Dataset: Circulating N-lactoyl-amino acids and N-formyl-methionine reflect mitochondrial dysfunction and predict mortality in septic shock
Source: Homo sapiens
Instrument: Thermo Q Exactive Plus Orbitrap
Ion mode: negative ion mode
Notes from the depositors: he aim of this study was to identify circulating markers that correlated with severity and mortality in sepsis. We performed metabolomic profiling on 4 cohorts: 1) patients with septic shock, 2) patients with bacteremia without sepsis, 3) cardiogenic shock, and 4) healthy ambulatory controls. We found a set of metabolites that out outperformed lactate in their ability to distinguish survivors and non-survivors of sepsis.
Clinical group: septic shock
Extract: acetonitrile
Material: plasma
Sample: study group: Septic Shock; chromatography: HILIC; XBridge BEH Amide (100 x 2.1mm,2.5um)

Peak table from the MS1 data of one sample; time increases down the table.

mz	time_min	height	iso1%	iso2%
300.656	5.15	3.4e5	41	-
93.046	5.15	3.3e5	-	-
278.071	5.15	3.1e5	-	-
261.059	5.15	2.9e5	-	-
547.169	5.15	2.7e5	-	-
237.092	5.15	2.3e5	-	-
156.043	5.15	1.9e5	-	-
201.038	5.15	1.7e5	-	-
314.093	5.15	1.7e5	-	-
293.176	5.15	1.4e5	-	-
92.064	5.15	1.4e5	-	-
125.053	5.15	1.3e5	-	-
152.056	5.15	1.3e5	-	-
340.126	5.15	1.2e5	-	-
335.110	5.15	1.1e5	-	-
143.021	5.15	9.0e4	-	-
492.162	5.15	8.4e4	-	-
316.117	5.16	7.8e5	-	-
163.061	5.16	7.3e5	-	-
567.318	5.16	7.3e5	-	-
97.030	5.16	6.9e5	-	-
183.070	5.16	6.6e5	-	-
148.052	5.16	6.5e5	-	-
225.062	5.16	6.3e5	16	-
95.062	5.16	5.6e5	-	-
378.151	5.16	5.5e5	-	-
244.094	5.16	5.0e5	-	-
135.082	5.16	4.3e5	-	-
182.057	5.16	4.0e5	-	-
202.120	5.16	3.7e5	-	-
107.035	5.16	3.6e5	-	-
112.017	5.16	3.5e5	-	-
272.098	5.16	3.4e5	-	-
120.057	5.16	2.8e5	-	-
370.157	5.16	2.3e5	-	-
94.039	5.16	2.2e5	-	-
111.009	5.16	2.2e5	-	-
86.025	5.16	2.1e5	-	-
110.045	5.16	2.0e5	-	-
183.061	5.16	1.9e5	-	-
128.005	5.16	1.8e5	-	-
280.086	5.16	1.5e5	-	-
159.030	5.16	1.3e5	-	-
99.020	5.16	1.2e5	-	-
215.016	5.16	1.2e5	-	-
413.620	5.16	1.1e5	-	-
327.101	5.16	1.0e5	-	-
144.067	5.16	8.1e4	-	-
147.040	5.16	7.6e4	-	-
99.009	5.18	7.5e5	-	-
271.067	5.18	7.4e5	-	-
122.045	5.18	6.8e5	-	-
278.051	5.18	6.7e5	-	-
227.087	5.18	6.1e5	-	-
115.040	5.18	5.9e5	-	-
76.040	5.18	5.7e5	-	-
434.021	5.18	5.2e5	-	-
153.017	5.18	5.1e5	-	-
277.087	5.18	5.0e5	-	-
159.077	5.18	4.9e5	-	-
99.046	5.18	4.4e5	-	-
425.141	5.18	3.6e5	-	-
231.082	5.18	3.6e5	-	-
127.001	5.18	3.1e5	-	-
283.104	5.18	3.1e5	-	-
156.027	5.18	2.9e5	-	-
81.035	5.18	2.8e5	-	-
224.062	5.18	2.6e5	-	-
364.137	5.18	2.5e5	-	-
117.033	5.18	2.5e5	-	-
214.931	5.18	2.2e5	-	-
321.081	5.18	1.9e5	-	-
120.045	5.18	1.8e5	-	-
267.080	5.18	1.8e5	-	-
153.059	5.18	1.6e5	-	-
86.052	5.18	1.5e5	-	-
381.077	5.18	1.4e5	-	-
207.051	5.18	1.2e5	-	-
373.113	5.18	1.1e5	-	-
205.052	5.18	1.0e5	-	-
329.109	5.18	9.6e4	-	-
91.004	5.20	7.6e5	-	-
85.005	5.20	5.8e5	-	-
496.116	5.20	4.9e5	-	-
77.016	5.20	3.4e5	-	-
104.062	5.20	3.1e5	-	-
233.078	5.20	3.1e5	-	-
193.035	5.20	2.8e5	-	-
559.209	5.20	2.7e5	-	-
494.215	5.20	2.1e5	-	-
157.051	5.20	2.0e5	-	-
255.114	5.20	1.9e5	-	-
171.041	5.20	1.8e5	-	-
377.146	5.20	1.7e5	-	-
407.096	5.20	1.6e5	-	-
201.088	5.20	1.3e5	-	-
146.082	5.20	1.2e5	-	-
361.124	5.20	1.1e5	-	-
321.114	5.22	7.9e5	-	-
281.108	5.22	6.4e5	-	-
278.973	5.22	5.2e5	-	-
215.067	5.22	4.0e5	-	-
181.029	5.22	2.7e5	-	-
204.088	5.22	2.5e5	-	-
89.021	5.22	2.2e5	-	-
127.051	5.22	2.0e5	-	-
143.108	5.22	1.1e5	-	-
381.151	5.22	1.0e5	-	-
162.041	5.22	9.6e4	-	-
135.036	5.24	7.2e5	-	-
134.978	5.24	5.1e5	-	-
142.020	5.24	3.7e5	-	-
133.014	5.24	3.1e5	-	-
411.127	5.24	2.6e5	-	-
135.038	5.24	2.3e5	-	-
125.036	5.24	2.0e5	-	-
221.062	5.24	1.7e5	-	-
246.981	5.24	1.3e5	-	-
81.046	5.24	1.3e5	-	-
121.014	5.24	1.0e5	-	-
181.010	5.24	9.2e4	-	-
145.051	5.24	8.2e4	-	-
312.823	5.24	5.3e4	-	-
278.125	5.26	7.4e5	-	-
82.954	5.26	7.3e5	-	-
284.145	5.26	4.8e5	-	-
267.110	5.26	4.3e5	-	-
275.054	5.26	3.3e5	-	-
353.009	5.26	2.8e5	-	-
158.082	5.26	1.6e5	-	-
147.030	5.26	1.6e5	-	-
256.094	5.26	1.5e5	-	-
277.051	5.26	1.2e5	-	-
171.103	5.26	8.0e4	-	-
157.087	5.26	6.5e4	-	-
347.085	5.28	6.3e5	-	-
145.014	5.28	6.1e5	-	-
245.043	5.28	4.5e5	-	-
343.096	5.28	4.3e5	-	-
271.006	5.28	3.7e5	-	-
96.021	5.28	3.7e5	-	-
278.981	5.28	3.3e5	-	-
112.999	5.28	2.1e5	-	-
187.098	5.28	2.0e5	-	-
258.987	5.28	2.0e5	-	-
400.995	5.28	1.7e5	-	-
497.118	5.28	1.7e5	-	-
117.929	5.28	1.6e5	-	-
331.028	5.28	1.6e5	-	-
87.020	5.28	1.5e5	-	-
146.025	5.28	1.0e5	-	-
219.099	5.28	7.5e4	-	-
102.064	5.28	7.4e4	-	-
181.001	5.30	7.8e5	-	-
211.028	5.30	7.6e5	-	-
173.082	5.30	5.1e5	-	-
322.083	5.30	4.9e5	-	-
189.003	5.30	4.6e5	-	-
224.980	5.30	3.3e5	-	-
134.895	5.30	2.9e5	-	-
328.104	5.30	2.8e5	-	-
379.014	5.30	2.7e5	-	-
279.053	5.30	2.6e5	-	-
372.042	5.30	2.3e5	-	-
285.002	5.30	1.9e5	-	-
200.987	5.30	1.7e5	-	-
191.020	5.30	1.7e5	-	-
199.011	5.30	1.1e5	-	-
136.892	5.30	9.3e4	-	-
264.035	5.30	8.9e4	-	-
246.962	5.30	7.8e4	-	-
277.074	5.30	5.5e4	-	-
137.024	5.30	5.2e4	-	-
159.066	5.30	5.0e4	-	-
369.121	5.30	4.9e4	-	-
281.249	5.30	4.7e4	-	-
226.977	5.32	1.4e5	-	-
415.184	5.32	1.0e5	-	-
201.113	5.32	9.2e4	-	-
118.970	5.32	7.0e4	-	-
96.970	5.32	5.9e4	-	-
247.041	5.32	5.7e4	-	-
110.036	5.32	4.5e4	-	-
101.061	5.34	8.5e5	-	-
160.062	5.34	2.4e5	-	-
141.011	5.34	3.6e4	-	-
253.057	5.36	6.3e5	-	-
157.062	5.36	3.5e5	-	-
215.093	5.36	2.1e5	-	-
359.099	5.36	1.8e5	-	-
251.077	5.36	7.1e4	-	-
271.094	5.36	6.8e4	-	-
236.861	5.38	3.2e5	-	-
334.839	5.38	1.4e5	-	-
94.981	5.38	1.3e5	-	-
105.047	5.38	1.0e5	-	-
172.958	5.38	5.9e4	-	-
157.055	5.40	4.7e5	-	-
275.108	5.40	2.7e5	-	-
283.103	5.40	9.7e4	-	-
